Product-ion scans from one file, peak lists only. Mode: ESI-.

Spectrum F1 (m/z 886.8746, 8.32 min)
| m/z | rel. int. |
|---|---|
| 78.9588 | 151 |
| 96.9695 | 41 |
| 152.9961 | 248 |
| 223.0014 | 145 |
| 241.0124 | 584 |
| 259.0232 | 67 |
| 283.2647 | 854 |
| 297.0380 | 73 |
| 305.2492 | 999 |
| 315.0495 | 39 |
| 419.2571 | 190 |
| 581.3103 | 175 |
| 599.3210 | 49 |
| 603.2917 | 35 |

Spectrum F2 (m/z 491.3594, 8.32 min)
| m/z | rel. int. |
|---|---|
| 53.9410 | 91 |
| 246.1171 | 116 |
| 252.1399 | 109 |
| 368.2119 | 130 |
| 472.5638 | 122 |
| 473.1923 | 999 |

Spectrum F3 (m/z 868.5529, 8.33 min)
| m/z | rel. int. |
|---|---|
| 78.9589 | 282 |
| 96.9697 | 999 |
| 147.8701 | 74 |
| 200.0072 | 66 |
| 372.0426 | 67 |
| 502.7523 | 73 |

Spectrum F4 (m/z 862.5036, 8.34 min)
| m/z | rel. int. |
|---|---|
| 257.2266 | 108 |
| 281.2498 | 160 |
| 283.2656 | 706 |
| 301.2177 | 999 |
| 303.2342 | 146 |
| 764.5278 | 329 |
| 772.1146 | 96 |

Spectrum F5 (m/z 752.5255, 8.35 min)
| m/z | rel. int. |
|---|---|
| 98.9789 | 68 |
| 101.9308 | 72 |
| 133.0232 | 65 |
| 184.1727 | 85 |
| 281.2490 | 402 |
| 291.2340 | 999 |
| 303.2328 | 105 |
| 380.7547 | 60 |
| 752.5336 | 84 |

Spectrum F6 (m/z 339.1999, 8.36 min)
| m/z | rel. int. |
|---|---|
| 55.9408 | 24 |
| 59.9475 | 23 |
| 97.9110 | 24 |
| 177.0822 | 28 |
| 212.0098 | 25 |
| 233.1522 | 30 |
| 339.2004 | 999 |

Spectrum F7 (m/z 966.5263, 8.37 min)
| m/z | rel. int. |
|---|---|
| 78.9589 | 153 |
| 96.9696 | 999 |
| 105.2615 | 104 |
| 181.2914 | 135 |
| 194.9462 | 207 |
| 245.4759 | 121 |

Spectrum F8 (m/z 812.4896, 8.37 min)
| m/z | rel. int. |
|---|---|
| 78.9587 | 103 |
| 96.9696 | 118 |
| 152.9960 | 239 |
| 253.2176 | 365 |
| 255.2332 | 250 |
| 279.2333 | 999 |
| 281.2493 | 180 |
| 283.2648 | 432 |
| 303.2334 | 730 |
| 305.2478 | 119 |
| 419.2570 | 168 |
| 452.2783 | 37 |
| 466.3295 | 110 |
| 714.5096 | 317 |
| 725.5170 | 134 |
| 752.5670 | 211 |

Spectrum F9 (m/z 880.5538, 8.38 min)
| m/z | rel. int. |
|---|---|
| 74.0384 | 70 |
| 78.9588 | 293 |
| 96.9697 | 999 |
| 312.8361 | 84 |
| 384.2144 | 90 |
| 621.1608 | 87 |
| 719.6958 | 82 |
| 824.3923 | 101 |

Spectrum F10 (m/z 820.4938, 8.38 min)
| m/z | rel. int. |
|---|---|
| 58.9406 | 45 |
| 303.2333 | 999 |
| 436.2863 | 107 |
| 722.5161 | 264 |

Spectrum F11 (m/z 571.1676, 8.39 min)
| m/z | rel. int. |
|---|---|
| 473.1906 | 999 |
| 473.2604 | 46 |
| 473.2882 | 43 |
| 474.1897 | 48 |

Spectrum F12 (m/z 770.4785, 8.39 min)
| m/z | rel. int. |
|---|---|
| 78.9588 | 64 |
| 96.9695 | 34 |
| 152.9958 | 38 |
| 227.2025 | 374 |
| 253.2176 | 999 |
| 281.2496 | 205 |
| 375.2284 | 30 |
| 403.2651 | 63 |
| 436.2863 | 52 |
| 479.6620 | 34 |
| 499.4819 | 40 |
| 672.4991 | 294 |

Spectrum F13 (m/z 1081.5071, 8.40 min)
| m/z | rel. int. |
|---|---|
| 78.9593 | 34 |
| 152.9941 | 38 |
| 241.0120 | 205 |
| 281.2486 | 199 |
| 283.2641 | 143 |
| 292.9492 | 36 |
| 348.7924 | 38 |
| 419.2581 | 75 |
| 581.3110 | 41 |
| 711.1269 | 41 |
| 863.5708 | 999 |
| 869.0266 | 50 |

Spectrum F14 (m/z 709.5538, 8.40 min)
| m/z | rel. int. |
|---|---|
| 61.9531 | 50 |
| 241.2174 | 300 |
| 288.2931 | 999 |
| 437.5209 | 78 |

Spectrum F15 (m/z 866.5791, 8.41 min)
| m/z | rel. int. |
|---|---|
| 78.9588 | 135 |
| 96.9696 | 27 |
| 152.9961 | 151 |
| 177.1294 | 24 |
| 223.0012 | 123 |
| 241.0122 | 267 |
| 242.0162 | 135 |
| 243.0162 | 140 |
| 281.2494 | 304 |
| 282.2520 | 342 |
| 283.2638 | 393 |
| 284.2693 | 320 |
| 285.2714 | 145 |
| 420.2605 | 52 |
| 421.2649 | 58 |
| 866.5798 | 999 |

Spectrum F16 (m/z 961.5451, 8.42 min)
| m/z | rel. int. |
|---|---|
| 77.8796 | 34 |
| 78.9585 | 54 |
| 96.9602 | 398 |
| 152.9960 | 67 |
| 155.0917 | 35 |
| 198.9696 | 36 |
| 223.0014 | 47 |
| 241.0124 | 284 |
| 281.2496 | 367 |
| 283.2646 | 302 |
| 370.7375 | 38 |
| 419.2533 | 57 |
| 581.3099 | 55 |
| 686.9528 | 41 |
| 863.5692 | 999 |

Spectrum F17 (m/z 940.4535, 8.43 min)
| m/z | rel. int. |
|---|---|
| 78.9586 | 134 |
| 96.9696 | 335 |
| 198.9178 | 106 |
| 216.9285 | 51 |
| 259.2429 | 55 |
| 303.2003 | 47 |
| 303.2333 | 999 |
| 304.2386 | 34 |
| 329.9781 | 31 |
| 436.2834 | 103 |
| 479.9434 | 34 |
| 722.5148 | 433 |
| 842.4769 | 165 |

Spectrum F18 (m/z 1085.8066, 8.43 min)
| m/z | rel. int. |
|---|---|
| 78.9588 | 99 |
| 152.9957 | 59 |
| 259.1693 | 62 |
| 281.2488 | 611 |
| 281.8514 | 64 |
| 283.2653 | 698 |
| 395.8713 | 60 |
| 419.2588 | 108 |
| 441.8094 | 67 |
| 463.2479 | 811 |
| 725.1604 | 69 |
| 803.5483 | 84 |
| 1074.4398 | 86 |
| 1085.8081 | 999 |

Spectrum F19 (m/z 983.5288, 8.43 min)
| m/z | rel. int. |
|---|---|
| 73.0816 | 42 |
| 78.9588 | 64 |
| 94.9964 | 47 |
| 152.9956 | 61 |
| 206.1720 | 45 |
| 223.0017 | 76 |
| 241.0124 | 235 |
| 281.2490 | 367 |
| 283.2641 | 354 |
| 419.2586 | 91 |
| 616.1634 | 62 |
| 635.1047 | 46 |
| 856.0843 | 48 |
| 863.5696 | 999 |
| 892.7665 | 53 |

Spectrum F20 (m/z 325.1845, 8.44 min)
| m/z | rel. int. |
|---|---|
| 140.9644 | 6 |
| 155.0151 | 6 |
| 183.0118 | 17 |
| 207.0735 | 7 |
| 236.9466 | 7 |
| 325.1848 | 999 |

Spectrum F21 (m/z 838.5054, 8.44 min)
| m/z | rel. int. |
|---|---|
| 78.9589 | 202 |
| 96.9695 | 87 |
| 152.9960 | 357 |
| 196.0384 | 32 |
| 241.0131 | 32 |
| 253.2181 | 42 |
| 255.2336 | 171 |
| 279.2334 | 999 |
| 281.2491 | 401 |
| 283.2645 | 651 |
| 284.2701 | 42 |
| 303.2329 | 226 |
| 305.2488 | 263 |
| 331.2647 | 146 |
| 419.2559 | 194 |
| 437.2660 | 73 |
| 740.5248 | 331 |
| 751.5291 | 177 |
| 778.5838 | 74 |

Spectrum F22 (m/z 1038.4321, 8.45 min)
| m/z | rel. int. |
|---|---|
| 78.9588 | 89 |
| 96.9699 | 369 |
| 100.8593 | 71 |
| 198.9179 | 290 |
| 216.9287 | 357 |
| 258.2894 | 75 |
| 303.2335 | 999 |
| 415.7055 | 87 |
| 722.5161 | 469 |
| 751.7498 | 79 |
| 842.4749 | 518 |

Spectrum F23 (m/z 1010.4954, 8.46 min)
| m/z | rel. int. |
|---|---|
| 77.0403 | 46 |
| 78.9590 | 333 |
| 94.9627 | 44 |
| 96.9697 | 999 |
| 103.9231 | 47 |
| 176.9365 | 264 |
| 194.9462 | 230 |
| 296.9575 | 50 |
| 466.1198 | 50 |
| 527.2946 | 48 |
| 581.7891 | 52 |
| 645.5576 | 52 |
| 715.1904 | 59 |
| 814.5343 | 54 |
| 850.4576 | 61 |
| 982.7388 | 59 |

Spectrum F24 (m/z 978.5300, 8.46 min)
| m/z | rel. int. |
|---|---|
| 78.9589 | 251 |
| 96.9697 | 999 |
| 176.9360 | 140 |
| 194.9465 | 87 |

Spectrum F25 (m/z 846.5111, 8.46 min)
| m/z | rel. int. |
|---|---|
| 78.9590 | 35 |
| 140.0115 | 34 |
| 285.2595 | 44 |
| 303.2335 | 560 |
| 305.2473 | 30 |
| 329.2495 | 999 |
| 330.2522 | 35 |
| 436.2838 | 142 |
| 462.3000 | 46 |
| 748.5300 | 423 |
| 749.5333 | 51 |

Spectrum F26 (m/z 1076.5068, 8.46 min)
| m/z | rel. int. |
|---|---|
| 78.9588 | 375 |
| 96.9697 | 999 |
| 176.9363 | 224 |
| 194.9474 | 197 |
| 880.5528 | 137 |

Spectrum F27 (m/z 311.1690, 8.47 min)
| m/z | rel. int. |
|---|---|
| 77.9844 | 8 |
| 87.9459 | 8 |
| 98.0741 | 8 |
| 122.8961 | 9 |
| 183.0127 | 13 |
| 197.7715 | 10 |
| 275.7426 | 8 |
| 297.8129 | 8 |
| 311.1693 | 999 |

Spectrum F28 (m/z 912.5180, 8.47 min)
| m/z | rel. int. |
|---|---|
| 78.9590 | 221 |
| 96.9697 | 999 |
| 176.9363 | 174 |
| 194.9475 | 151 |
| 554.3066 | 30 |
| 630.3636 | 31 |

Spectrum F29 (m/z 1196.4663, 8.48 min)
| m/z | rel. int. |
|---|---|
| 96.9695 | 358 |
| 98.1084 | 41 |
| 139.9189 | 47 |
| 198.9177 | 537 |
| 200.1908 | 46 |
| 201.9033 | 41 |
| 216.9284 | 999 |
| 314.9089 | 54 |
| 526.7228 | 51 |
| 581.4585 | 53 |
| 629.0432 | 47 |
| 663.4180 | 62 |
| 666.2946 | 60 |
| 1018.2712 | 54 |

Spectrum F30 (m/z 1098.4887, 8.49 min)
| m/z | rel. int. |
|---|---|
| 78.9587 | 232 |
| 96.9698 | 425 |
| 161.8181 | 45 |
| 176.9370 | 49 |
| 198.9187 | 567 |
| 216.9289 | 999 |
| 541.8039 | 45 |
| 613.8230 | 45 |
| 619.0471 | 47 |
| 638.1124 | 50 |
| 889.6168 | 48 |

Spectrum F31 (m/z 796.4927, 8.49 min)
| m/z | rel. int. |
|---|---|
| 148.9935 | 32 |
| 155.1508 | 33 |
| 218.2120 | 43 |
| 253.2174 | 999 |
| 366.1808 | 42 |
| 404.8157 | 40 |
| 462.2976 | 50 |
| 698.5139 | 332 |

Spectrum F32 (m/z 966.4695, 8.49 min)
| m/z | rel. int. |
|---|---|
| 78.9585 | 189 |
| 85.0920 | 80 |
| 96.9698 | 630 |
| 198.9181 | 130 |
| 234.0485 | 96 |
| 242.0146 | 89 |
| 248.1433 | 111 |
| 272.1134 | 97 |
| 303.2329 | 773 |
| 329.2498 | 581 |
| 462.2964 | 112 |
| 748.5325 | 999 |

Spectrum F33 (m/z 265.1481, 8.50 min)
| m/z | rel. int. |
|---|---|
| 57.9546 | 9 |
| 96.9602 | 290 |
| 109.8524 | 11 |
| 124.8733 | 11 |
| 265.1483 | 999 |

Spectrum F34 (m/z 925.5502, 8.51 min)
| m/z | rel. int. |
|---|---|
| 78.9587 | 270 |
| 96.9696 | 999 |
| 157.0122 | 31 |
| 279.8049 | 32 |
| 300.2264 | 31 |
| 438.0207 | 38 |
| 486.1206 | 32 |
| 715.5804 | 129 |
| 827.5699 | 153 |

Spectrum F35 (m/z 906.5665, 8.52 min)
| m/z | rel. int. |
|---|---|
| 78.9586 | 330 |
| 96.9697 | 999 |
| 464.8709 | 33 |
| 848.5356 | 32 |

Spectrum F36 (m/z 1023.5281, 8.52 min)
| m/z | rel. int. |
|---|---|
| 78.9588 | 342 |
| 92.9454 | 47 |
| 96.9697 | 999 |
| 107.0855 | 63 |
| 125.0961 | 57 |
| 176.9350 | 54 |
| 194.9465 | 72 |
| 405.2304 | 57 |
| 542.9802 | 61 |
| 589.9280 | 57 |
| 715.5791 | 103 |
| 827.5758 | 409 |

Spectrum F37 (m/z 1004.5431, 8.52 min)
| m/z | rel. int. |
|---|---|
| 74.0398 | 37 |
| 78.9588 | 327 |
| 83.0757 | 33 |
| 96.9697 | 999 |
| 176.9365 | 183 |
| 457.1192 | 41 |
| 626.5404 | 43 |
| 774.4290 | 48 |
| 794.0504 | 47 |

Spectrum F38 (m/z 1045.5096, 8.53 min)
| m/z | rel. int. |
|---|---|
| 78.9588 | 150 |
| 96.9697 | 390 |
| 136.0167 | 57 |
| 180.0387 | 69 |
| 198.9182 | 761 |
| 216.9286 | 999 |
| 639.6948 | 77 |
| 689.1114 | 84 |
| 718.1953 | 79 |

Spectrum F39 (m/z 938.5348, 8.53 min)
| m/z | rel. int. |
|---|---|
| 75.8761 | 50 |
| 78.9588 | 301 |
| 86.0163 | 48 |
| 87.9515 | 44 |
| 96.9697 | 999 |
| 176.9368 | 63 |
| 194.9469 | 70 |
| 445.7467 | 51 |
| 460.3012 | 60 |
| 526.8457 | 48 |
| 717.1143 | 59 |

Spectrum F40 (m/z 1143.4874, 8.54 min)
| m/z | rel. int. |
|---|---|
| 96.9695 | 220 |
| 102.1188 | 58 |
| 198.9181 | 474 |
| 216.9286 | 999 |
| 237.8267 | 61 |
| 677.4642 | 79 |
| 896.4987 | 76 |
| 1072.8234 | 77 |

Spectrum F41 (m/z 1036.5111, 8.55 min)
| m/z | rel. int. |
|---|---|
| 78.9588 | 126 |
| 96.9697 | 999 |
| 194.9470 | 325 |
| 641.1803 | 104 |
| 963.8671 | 108 |

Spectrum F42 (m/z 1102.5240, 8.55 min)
| m/z | rel. int. |
|---|---|
| 78.9588 | 423 |
| 87.8947 | 37 |
| 96.9697 | 999 |
| 176.9362 | 225 |
| 194.9467 | 209 |
| 289.3469 | 37 |
| 385.3137 | 31 |
| 605.8764 | 34 |
| 906.5668 | 134 |
| 1090.6157 | 42 |

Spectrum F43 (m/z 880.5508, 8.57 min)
| m/z | rel. int. |
|---|---|
| 78.9588 | 253 |
| 84.1163 | 45 |
| 96.9698 | 999 |
| 281.2489 | 87 |
| 331.2646 | 278 |
| 432.4875 | 57 |
| 523.5126 | 57 |

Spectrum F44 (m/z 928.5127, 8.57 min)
| m/z | rel. int. |
|---|---|
| 78.9588 | 262 |
| 96.9697 | 999 |
| 176.9358 | 195 |
| 194.9469 | 137 |

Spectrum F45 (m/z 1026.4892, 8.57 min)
| m/z | rel. int. |
|---|---|
| 78.9589 | 375 |
| 96.9697 | 999 |
| 176.9361 | 255 |
| 194.9469 | 216 |
| 198.9181 | 34 |
| 830.5317 | 120 |

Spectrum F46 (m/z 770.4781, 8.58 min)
| m/z | rel. int. |
|---|---|
| 253.2177 | 999 |
| 254.2210 | 38 |
| 436.2821 | 79 |
| 672.5001 | 204 |

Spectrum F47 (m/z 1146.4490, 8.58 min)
| m/z | rel. int. |
|---|---|
| 96.9697 | 326 |
| 184.9169 | 37 |
| 190.9728 | 36 |
| 198.9180 | 539 |
| 216.9289 | 999 |
| 259.2362 | 38 |
| 314.9056 | 84 |

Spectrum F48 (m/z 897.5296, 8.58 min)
| m/z | rel. int. |
|---|---|
| 94.1203 | 62 |
| 96.9602 | 80 |
| 96.9696 | 78 |
| 127.0986 | 58 |
| 152.8685 | 62 |
| 152.9951 | 74 |
| 155.0204 | 60 |
| 283.2645 | 317 |
| 300.0536 | 64 |
| 305.2490 | 999 |
| 708.1464 | 68 |
| 799.5571 | 663 |

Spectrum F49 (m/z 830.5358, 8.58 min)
| m/z | rel. int. |
|---|---|
| 78.9588 | 292 |
| 96.9697 | 999 |
| 255.2329 | 49 |

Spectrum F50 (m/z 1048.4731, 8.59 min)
| m/z | rel. int. |
|---|---|
| 78.9587 | 285 |
| 93.8788 | 57 |
| 96.9698 | 525 |
| 168.9861 | 62 |
| 169.8457 | 67 |
| 198.9176 | 683 |
| 216.9288 | 999 |
| 588.6633 | 84 |

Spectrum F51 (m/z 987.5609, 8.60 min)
| m/z | rel. int. |
|---|---|
| 78.9586 | 35 |
| 96.9602 | 349 |
| 152.9958 | 107 |
| 223.0014 | 113 |
| 241.0128 | 278 |
| 283.2641 | 325 |
| 307.2639 | 380 |
| 419.2584 | 114 |
| 581.3135 | 113 |
| 889.5853 | 999 |
| 890.5839 | 37 |

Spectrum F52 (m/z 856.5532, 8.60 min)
| m/z | rel. int. |
|---|---|
| 78.9589 | 274 |
| 96.9698 | 999 |
| 281.2500 | 47 |
| 305.2504 | 44 |
| 306.2520 | 35 |

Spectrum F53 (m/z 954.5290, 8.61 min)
| m/z | rel. int. |
|---|---|
| 78.9588 | 251 |
| 96.9697 | 999 |
| 176.9362 | 150 |
| 194.9466 | 135 |
| 856.5579 | 32 |

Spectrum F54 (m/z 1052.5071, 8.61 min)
| m/z | rel. int. |
|---|---|
| 78.9588 | 334 |
| 96.9697 | 999 |
| 176.9361 | 266 |
| 194.9469 | 220 |
| 856.5543 | 156 |

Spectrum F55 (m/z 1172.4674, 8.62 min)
| m/z | rel. int. |
|---|---|
| 96.9698 | 278 |
| 176.9362 | 41 |
| 198.9182 | 496 |
| 216.9288 | 999 |
| 314.9063 | 150 |

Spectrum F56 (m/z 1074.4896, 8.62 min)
| m/z | rel. int. |
|---|---|
| 78.9587 | 227 |
| 96.9697 | 426 |
| 198.9183 | 549 |
| 216.9287 | 999 |

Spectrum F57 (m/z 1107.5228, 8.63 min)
| m/z | rel. int. |
|---|---|
| 171.8969 | 112 |
| 214.0699 | 99 |
| 241.0128 | 160 |
| 307.2659 | 167 |
| 542.7908 | 114 |
| 555.3324 | 121 |
| 581.3154 | 112 |
| 790.5021 | 120 |
| 889.5918 | 999 |
| 973.2156 | 127 |

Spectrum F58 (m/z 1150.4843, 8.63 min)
| m/z | rel. int. |
|---|---|
| 96.9696 | 999 |
| 127.9386 | 60 |
| 176.9362 | 297 |
| 193.8033 | 63 |
| 194.9467 | 401 |
| 765.2278 | 73 |
| 784.6248 | 70 |
| 856.5614 | 460 |

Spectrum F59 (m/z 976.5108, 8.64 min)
| m/z | rel. int. |
|---|---|
| 71.9962 | 33 |
| 78.9588 | 320 |
| 96.9696 | 999 |
| 121.0910 | 37 |
| 146.1181 | 41 |
| 191.1578 | 42 |
| 198.9180 | 919 |
| 216.9284 | 713 |
| 523.5825 | 42 |
| 675.4526 | 42 |

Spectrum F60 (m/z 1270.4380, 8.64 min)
| m/z | rel. int. |
|---|---|
| 96.9693 | 169 |
| 102.9819 | 76 |
| 198.9187 | 401 |
| 216.9293 | 999 |
| 314.9058 | 141 |

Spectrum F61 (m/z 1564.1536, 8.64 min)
| m/z | rel. int. |
|---|---|
| 255.2334 | 454 |
| 281.2488 | 999 |
| 480.3116 | 52 |
| 744.5578 | 976 |

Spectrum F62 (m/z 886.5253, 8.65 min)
| m/z | rel. int. |
|---|---|
| 78.9589 | 177 |
| 96.9603 | 51 |
| 96.9696 | 33 |
| 152.9962 | 517 |
| 281.2487 | 390 |
| 283.2647 | 999 |
| 284.2666 | 36 |
| 417.2437 | 45 |
| 419.2580 | 444 |
| 437.2682 | 167 |
| 701.5150 | 564 |
| 784.5502 | 33 |
| 788.5497 | 295 |
| 825.1872 | 31 |

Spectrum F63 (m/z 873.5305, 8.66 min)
| m/z | rel. int. |
|---|---|
| 112.9859 | 164 |
| 152.9961 | 93 |
| 281.2491 | 999 |
| 283.2647 | 318 |
| 309.2798 | 41 |
| 775.5535 | 521 |

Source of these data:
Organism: Homo sapiens
MS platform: Thermo Q Exactive Orbitrap
Study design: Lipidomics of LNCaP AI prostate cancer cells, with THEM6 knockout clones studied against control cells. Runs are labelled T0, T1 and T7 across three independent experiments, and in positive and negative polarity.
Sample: method: negative polarity, reversed-phase C18; extract: butanol-methanol (1:1); material: LNCaP AI cells; strain: LNCaP AI; chromatography: Reversed phase; Acquity CSH C18 (100 x 2.1mm, 1.7um)
Title: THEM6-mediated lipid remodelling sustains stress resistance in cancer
